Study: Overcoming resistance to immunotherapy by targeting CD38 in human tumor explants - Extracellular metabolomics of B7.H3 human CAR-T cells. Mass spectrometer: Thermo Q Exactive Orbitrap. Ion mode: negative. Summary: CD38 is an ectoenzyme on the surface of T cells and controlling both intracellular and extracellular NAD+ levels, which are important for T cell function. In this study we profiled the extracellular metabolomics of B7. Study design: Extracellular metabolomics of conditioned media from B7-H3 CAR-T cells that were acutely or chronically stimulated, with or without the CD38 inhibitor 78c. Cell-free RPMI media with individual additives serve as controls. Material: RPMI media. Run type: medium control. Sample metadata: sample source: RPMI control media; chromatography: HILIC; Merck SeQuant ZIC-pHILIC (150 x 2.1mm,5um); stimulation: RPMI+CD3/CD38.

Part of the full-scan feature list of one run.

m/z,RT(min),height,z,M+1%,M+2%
94.980,0.05,1.7e7,-,-,-
94.980,0.31,1.5e7,-,-,-
94.980,0.67,1.6e7,-,-,-
94.980,0.79,1.6e7,-,-,-
94.980,0.89,1.6e7,-,-,-
94.981,1.52,1.6e7,-,-,-
273.126,1.64,2.9e7,2,26,-
283.264,1.68,8.6e7,1,19,2
339.199,1.68,7.1e6,1,18,5
325.184,1.70,5.1e7,1,20,5
255.232,1.72,1.2e8,1,18,1
311.168,1.72,1.1e8,1,19,4
298.942,1.72,3.8e7,1,4,5
265.147,1.72,1.0e7,1,11,4
279.163,1.72,3.0e6,1,17,6
297.152,1.74,8.0e7,1,18,4
215.038,1.87,5.5e6,1,9,-
106.041,1.87,4.3e6,-,-,-
107.036,1.87,4.3e6,-,-,-
171.139,1.91,5.9e6,-,-,-
365.117,1.91,5.7e6,1,18,-
367.064,1.93,7.7e6,1,25,-
157.123,1.95,2.1e7,1,10,-
499.292,1.95,3.3e6,-,-,-
201.022,1.97,1.6e7,1,8,6
165.040,1.97,6.6e6,-,-,-
281.059,1.97,4.5e6,-,-,-
333.074,1.99,6.1e6,-,-,-
106.041,1.99,3.3e6,-,-,-
667.190,2.00,1.8e8,1,35,10
230.996,2.00,1.6e7,1,15,17
248.989,2.00,1.2e7,1,12,14
689.174,2.00,1.0e7,1,46,14
498.288,2.00,7.5e6,-,-,-
74.133,2.00,4.6e6,-,-,-
192.048,2.02,1.7e9,1,11,4
333.091,2.02,1.4e9,1,18,4
289.101,2.02,3.6e8,1,16,4
117.034,2.02,2.4e7,1,10,-
143.107,2.02,1.5e7,-,-,-
74.007,2.02,1.1e7,-,-,-
171.059,2.02,1.1e7,1,14,-
193.048,2.02,1.1e7,1,10,69
158.061,2.02,9.8e6,1,13,-
417.073,2.02,6.8e6,1,27,-
74.135,2.02,6.0e6,-,-,-
114.038,2.02,4.2e6,-,-,-
355.073,2.06,5.3e6,-,-,-
305.096,2.06,3.5e6,1,19,-
641.211,2.08,1.1e7,1,30,12
229.134,2.08,5.6e6,1,12,-
351.033,2.08,4.9e6,1,27,-
277.017,2.08,3.3e6,-,-,-
307.112,2.10,5.8e7,1,17,4
448.306,2.10,6.0e6,1,30,-
242.176,2.10,4.4e6,1,12,-
217.017,2.10,3.3e6,-,-,-
187.007,2.16,1.1e8,1,8,5
94.980,2.16,2.0e7,-,-,-
129.092,2.16,1.4e7,1,6,-
350.118,2.20,3.4e7,1,17,4
289.118,2.20,6.7e6,1,17,-
272.140,2.20,5.9e6,1,13,-
262.578,2.20,5.9e6,2,23,-
255.113,2.20,5.7e6,1,15,-
714.181,2.20,3.2e6,1,43,15
153.022,2.21,6.1e7,1,4,5
526.164,2.21,2.2e7,1,29,4
115.076,2.21,1.2e7,1,6,-
680.198,2.21,5.0e6,1,27,-
136.059,2.21,4.9e6,-,-,-
129.055,2.21,3.1e6,-,-,-
452.095,2.23,8.0e6,1,20,8
135.056,2.33,8.8e7,1,8,-
182.046,2.33,6.1e6,1,9,-
129.055,2.33,3.2e6,-,-,-
151.051,2.35,5.7e6,1,8,-
165.067,2.37,9.8e6,-,-,-
237.051,2.39,8.7e6,1,12,-
121.040,2.41,4.3e6,1,8,14
203.002,2.43,1.9e7,1,7,4
121.040,2.46,4.2e6,-,-,-
172.991,2.48,1.5e7,1,6,4
91.022,2.60,4.7e6,1,12,3
106.041,2.66,1.3e7,-,-,-
107.036,2.66,8.5e6,-,-,-
132.056,2.66,5.7e6,-,-,-
145.052,2.66,4.3e6,-,-,-
121.052,2.66,3.7e6,-,-,-
163.062,2.66,3.3e6,-,-,-
148.051,2.66,3.1e6,-,-,-
192.066,2.72,4.0e7,-,-,-
371.059,2.72,2.4e7,1,20,4
193.069,2.77,4.2e6,1,4,-
513.154,2.83,5.4e6,-,-,-
94.980,2.89,2.0e7,-,-,-
188.986,2.93,2.1e7,1,7,4
178.051,3.03,6.2e7,1,10,1
134.061,3.03,3.1e6,1,11,-
121.040,3.04,1.2e7,1,6,1
